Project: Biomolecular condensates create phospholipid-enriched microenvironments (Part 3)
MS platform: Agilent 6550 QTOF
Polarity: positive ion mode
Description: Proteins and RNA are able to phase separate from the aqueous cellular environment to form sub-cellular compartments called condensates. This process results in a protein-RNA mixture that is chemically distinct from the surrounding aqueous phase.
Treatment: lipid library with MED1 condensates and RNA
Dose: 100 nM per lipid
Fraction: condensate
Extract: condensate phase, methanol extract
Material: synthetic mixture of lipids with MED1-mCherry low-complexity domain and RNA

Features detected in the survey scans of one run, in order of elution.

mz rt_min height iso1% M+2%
107.050 26.97 3.2e4 - -
219.174 26.97 3.2e4 - -
195.103 26.97 3.1e4 - -
162.100 26.97 3.1e4 - -
285.171 26.97 2.8e4 - -
291.267 26.97 2.4e4 - -
347.184 26.97 2.4e4 - -
205.160 26.97 2.3e4 - -
197.082 26.97 2.1e4 - -
310.126 26.97 2.0e4 - -
132.067 26.97 1.8e4 - -
175.112 26.97 1.7e4 - -
282.245 26.97 1.5e4 - -
187.073 26.97 1.4e4 - -
201.113 26.97 1.4e4 - -
256.192 26.97 1.4e4 - -
266.184 26.97 1.3e4 - -
251.130 26.97 1.2e4 - -
109.065 26.97 1.1e4 - -
275.249 26.97 1.1e4 - -
229.090 26.97 1.1e4 - -
261.186 26.97 1.1e4 - -
340.216 26.99 1.4e4 - -
270.175 26.99 1.3e4 - -
335.228 27.01 3.6e4 - -
204.108 27.01 3.2e4 - -
107.044 27.01 3.2e4 - -
285.164 27.01 2.8e4 - -
299.156 27.01 2.5e4 - -
331.095 27.01 2.4e4 - -
356.237 27.01 2.4e4 - -
341.192 27.01 2.2e4 - -
181.044 27.01 2.2e4 - -
420.327 27.01 2.2e4 - -
171.132 27.01 1.8e4 - -
193.116 27.01 1.7e4 - -
109.096 27.01 1.5e4 - -
247.220 27.01 1.5e4 - -
282.238 27.01 1.5e4 - -
239.192 27.01 1.4e4 - -
281.169 27.01 1.3e4 - -
275.231 27.01 1.3e4 - -
384.254 27.01 1.3e4 - -
247.087 27.01 1.2e4 - -
275.159 27.01 1.1e4 - -
232.149 27.01 1.1e4 - -
261.178 27.01 1.0e4 - -
109.059 27.01 1.0e4 - -
386.249 27.01 9.6e3 - -
191.137 27.01 9.0e3 - -
115.034 27.02 5.2e4 - -
269.133 27.02 5.0e4 - -
267.118 27.02 4.0e4 - -
269.168 27.02 3.8e4 - -
296.211 27.02 3.4e4 - -
265.247 27.02 3.2e4 - -
241.211 27.02 2.5e4 - -
138.086 27.02 2.5e4 - -
347.177 27.02 2.4e4 - -
247.124 27.02 2.1e4 - -
267.188 27.02 2.0e4 - -
153.085 27.02 1.8e4 - -
171.096 27.02 1.6e4 - -
195.168 27.02 1.4e4 - -
261.215 27.02 1.2e4 - -
133.045 27.02 1.1e4 - -
229.173 27.02 1.1e4 - -
209.147 27.04 5.0e4 - -
370.252 27.04 3.5e4 - -
219.167 27.04 3.2e4 - -
177.082 27.04 3.1e4 - -
306.124 27.04 2.4e4 - -
323.179 27.04 2.4e4 - -
197.075 27.04 2.1e4 - -
280.158 27.04 1.6e4 - -
247.199 27.04 1.5e4 - -
253.210 27.04 1.4e4 - -
181.116 27.04 1.3e4 - -
273.215 27.04 1.3e4 - -
236.091 27.04 1.3e4 - -
233.184 27.04 1.3e4 - -
229.082 27.04 1.2e4 - -
266.177 27.04 1.2e4 - -
123.075 27.04 1.1e4 - -
201.081 27.04 1.1e4 - -
268.222 27.04 1.1e4 - -
163.104 27.04 1.1e4 - -
102.086 27.04 1.1e4 - -
197.112 27.04 1.1e4 - -
281.243 27.04 9.4e3 - -
255.117 27.06 5.1e4 - -
279.185 27.06 4.3e4 - -
155.064 27.06 3.1e4 - -
227.153 27.06 2.8e4 - -
270.200 27.06 1.8e4 - -
155.100 27.06 1.7e4 - -
175.105 27.06 1.6e4 - -
242.169 27.06 1.4e4 - -
227.122 27.06 1.4e4 - -
292.192 27.06 1.3e4 - -
358.218 27.06 1.3e4 - -
211.126 27.06 1.3e4 - -
279.224 27.06 1.1e4 - -
99.039 27.06 1.1e4 - -
259.191 27.07 1.6e4 - -
256.185 27.07 1.3e4 - -
270.169 27.07 1.2e4 - -
173.081 27.07 1.1e4 - -
233.148 27.07 1.1e4 - -
179.100 27.07 1.1e4 - -
121.057 27.07 9.9e3 - -
338.227 27.11 2.9e4 - -
137.054 27.11 2.8e4 - -
185.148 27.11 1.4e4 - -
240.160 27.11 1.3e4 - -
344.116 27.14 2.1e4 - -
270.207 27.14 1.8e4 - -
227.129 27.14 1.4e4 - -
245.190 27.14 1.3e4 - -
111.081 27.14 1.0e4 - -
339.226 27.14 9.6e3 - -
205.160 27.16 2.4e4 - -
197.082 27.16 2.2e4 - -
163.112 27.16 1.2e4 - -
267.160 27.17 4.4e4 - -
201.089 27.17 1.3e4 - -
267.232 27.17 1.2e4 - -
229.089 27.17 1.2e4 - -
247.169 27.17 9.0e3 - -
283.203 27.19 3.2e4 - -
167.107 27.19 1.3e4 - -
264.244 27.19 1.1e4 - -
259.198 27.22 1.7e4 - -
251.129 27.22 1.2e4 - -
102.092 27.22 1.2e4 - -
121.064 27.22 1.2e4 - -
137.096 27.22 9.0e3 - -
165.056 27.24 4.9e4 - -
263.238 27.24 4.5e4 - -
269.175 27.24 4.2e4 - -
265.254 27.24 3.6e4 - -
370.259 27.24 3.4e4 - -
328.213 27.24 3.1e4 - -
285.171 27.24 2.9e4 - -
338.234 27.24 2.8e4 - -
213.150 27.24 2.3e4 - -
171.140 27.24 1.9e4 - -
181.123 27.24 1.6e4 - -
223.126 27.24 1.5e4 - -
247.227 27.24 1.5e4 - -
352.234 27.24 1.3e4 - -
266.184 27.24 1.3e4 - -
179.144 27.24 1.2e4 - -
268.228 27.24 1.2e4 - -
215.164 27.24 1.0e4 - -
280.164 27.25 1.5e4 - -
253.178 27.27 1.4e4 - -
265.215 27.27 1.3e4 - -
122.097 27.27 1.0e4 - -
353.236 27.29 1.0e4 - -
204.116 27.30 3.4e4 - -
420.333 27.30 2.2e4 - -
171.103 27.30 1.8e4 - -
261.243 27.30 1.8e4 - -
239.199 27.30 1.4e4 - -
232.156 27.30 1.1e4 - -
233.116 27.30 1.0e4 - -
313.148 27.30 1.0e4 - -
279.193 27.34 4.3e4 - -
296.218 27.34 3.5e4 - -
316.084 27.34 3.4e4 - -
239.128 27.34 2.6e4 - -
241.217 27.34 2.3e4 - -
219.105 27.34 1.9e4 - -
207.175 27.34 1.9e4 - -
195.139 27.34 1.8e4 - -
213.113 27.34 1.7e4 - -
256.192 27.34 1.4e4 - -
292.199 27.34 1.4e4 - -
281.176 27.34 1.3e4 - -
275.257 27.34 1.3e4 - -
217.122 27.34 1.2e4 - -
638.101 27.34 8.8e3 - -
227.160 27.35 2.8e4 - -
183.102 27.35 2.1e4 - -
247.131 27.42 2.0e4 - -
233.191 27.42 1.5e4 - -
229.180 27.42 1.2e4 - -
238.226 27.44 4.3e4 - -
141.092 27.44 3.8e4 - -
224.130 27.44 3.3e4 - -
341.199 27.44 2.2e4 - -
155.107 27.44 1.8e4 - -
289.250 27.44 1.6e4 - -
181.160 27.44 1.3e4 - -
275.166 27.44 1.3e4 - -
249.148 27.44 1.2e4 - -
223.098 27.44 1.0e4 - -
281.211 27.44 9.7e3 - -
215.129 27.45 4.1e4 - -
